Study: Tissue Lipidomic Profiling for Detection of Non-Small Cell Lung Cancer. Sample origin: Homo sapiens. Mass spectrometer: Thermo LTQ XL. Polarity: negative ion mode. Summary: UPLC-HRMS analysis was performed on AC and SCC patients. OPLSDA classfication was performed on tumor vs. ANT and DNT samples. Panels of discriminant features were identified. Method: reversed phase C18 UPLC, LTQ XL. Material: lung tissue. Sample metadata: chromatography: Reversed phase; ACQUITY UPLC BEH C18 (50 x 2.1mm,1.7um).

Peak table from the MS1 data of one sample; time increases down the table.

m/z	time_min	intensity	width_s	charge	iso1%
498.9829	10.80	4.3e4	17	-	-
818.5325	10.82	2.6e5	38	1	54
750.5991	10.82	1.3e5	25	-	-
896.4746	10.82	8.7e4	35	-	-
142.0497	10.82	6.5e4	263	-	-
375.0056	10.82	6.2e4	101	-	-
599.0158	10.82	5.6e4	40	-	-
424.3300	10.82	5.5e4	30	-	-
611.5654	10.82	5.5e4	12	-	-
409.0103	10.82	5.4e4	115	-	-
156.0555	10.82	5.4e4	27	-	-
452.9799	10.82	4.6e4	13	-	-
367.2638	10.85	1.3e5	48	-	-
311.2014	10.85	1.2e5	40	-	-
700.5919	10.85	8.4e4	28	-	-
249.1491	10.85	6.4e4	35	-	-
299.0984	10.85	5.6e4	50	-	-
187.6378	10.85	5.5e4	8	-	-
665.6200	10.88	9.6e4	42	-	-
751.4763	10.88	8.0e4	32	-	-
457.0104	10.88	5.9e4	218	-	-
136.8619	10.88	5.6e4	38	-	-
414.3375	10.88	5.4e4	121	-	-
528.9920	10.88	5.1e4	22	-	-
597.0183	10.88	4.9e4	15	-	-
380.9802	10.88	4.7e4	22	-	-
413.0240	10.88	4.3e4	13	-	-
768.5167	10.91	9.0e4	33	-	-
249.1128	10.91	5.9e4	30	-	-
267.0059	10.91	5.4e4	83	-	-
158.0348	10.91	5.3e4	50	-	-
538.9953	10.91	5.2e4	27	-	-
111.0186	10.91	5.2e4	52	-	-
504.9922	10.91	5.0e4	27	-	-
257.0017	10.94	5.8e4	25	-	-
527.0142	10.94	5.2e4	99	-	-
395.0120	10.94	4.9e4	27	-	-
159.0659	10.94	4.8e4	10	-	-
462.9832	10.96	5.4e4	53	-	-
530.9885	10.96	4.7e4	25	-	-
150.0007	10.96	4.1e4	15	-	-
299.9187	10.99	7.4e4	60	-	-
581.0043	10.99	6.2e4	143	-	-
249.8076	10.99	5.8e4	32	-	-
158.9774	10.99	5.3e4	32	-	-
414.9824	10.99	4.9e4	17	-	-
692.4471	11.02	8.5e4	12	-	-
756.5540	11.02	6.5e4	30	-	-
596.9979	11.02	5.1e4	17	-	-
219.0038	11.02	5.0e4	22	-	-
477.0169	11.02	4.3e4	20	-	-
162.8379	11.05	1.6e5	20	-	-
627.5308	11.05	1.4e5	53	-	-
866.5905	11.05	1.0e5	23	1	46
503.0146	11.05	5.8e4	160	-	-
794.5313	11.05	5.7e4	8	-	-
637.0115	11.05	5.5e4	40	-	-
547.0206	11.05	5.3e4	25	-	-
160.0504	11.05	4.8e4	10	-	-
367.0189	11.07	4.7e4	43	-	-
796.5651	11.10	5.9e4	7	-	-
164.8350	11.10	5.2e4	15	-	-
259.8129	11.10	4.9e4	156	-	-
775.9518	11.13	1.9e5	25	2	92
601.0310	11.13	5.4e4	20	-	-
144.0555	11.16	8.7e4	529	-	-
559.0018	11.16	6.3e4	75	-	-
305.0224	11.16	5.3e4	62	-	-
520.9865	11.16	4.7e4	10	-	-
531.0259	11.16	4.3e4	13	-	-
234.9829	11.19	4.5e4	13	-	-
152.9957	11.21	6.8e4	410	-	-
571.0014	11.21	5.3e4	8	-	-
249.1127	11.21	4.4e4	12	-	-
162.0185	11.24	4.6e4	13	-	-
219.0039	11.27	5.1e4	10	-	-
164.0705	11.27	4.8e4	13	-	-
325.0083	11.27	4.5e4	13	-	-
159.0655	11.30	4.7e4	35	-	-
378.9827	11.30	4.6e4	20	-	-
754.5645	11.32	1.7e5	43	-	-
874.5777	11.32	8.0e4	30	-	-
536.9979	11.32	4.4e4	12	-	-
137.0344	11.38	5.4e4	35	-	-
158.0812	11.41	5.3e4	142	-	-
472.9855	11.46	5.0e4	33	-	-
597.0185	11.46	4.2e4	17	-	-
443.0140	11.49	5.4e4	74	-	-
519.0076	11.49	5.3e4	15	-	-
414.9826	11.49	4.9e4	18	-	-
553.0114	11.49	4.3e4	18	-	-
240.0581	11.52	1.0e5	28	-	-
241.0560	11.52	7.2e4	25	-	-
224.0267	11.52	6.7e4	22	-	-
528.9923	11.52	6.2e4	80	-	-
496.9857	11.52	5.3e4	17	-	-
507.0074	11.52	5.3e4	48	-	-
395.0126	11.52	5.0e4	30	-	-
136.8619	11.52	4.9e4	23	-	-
1099.2718	11.55	2.6e5	27	1	110
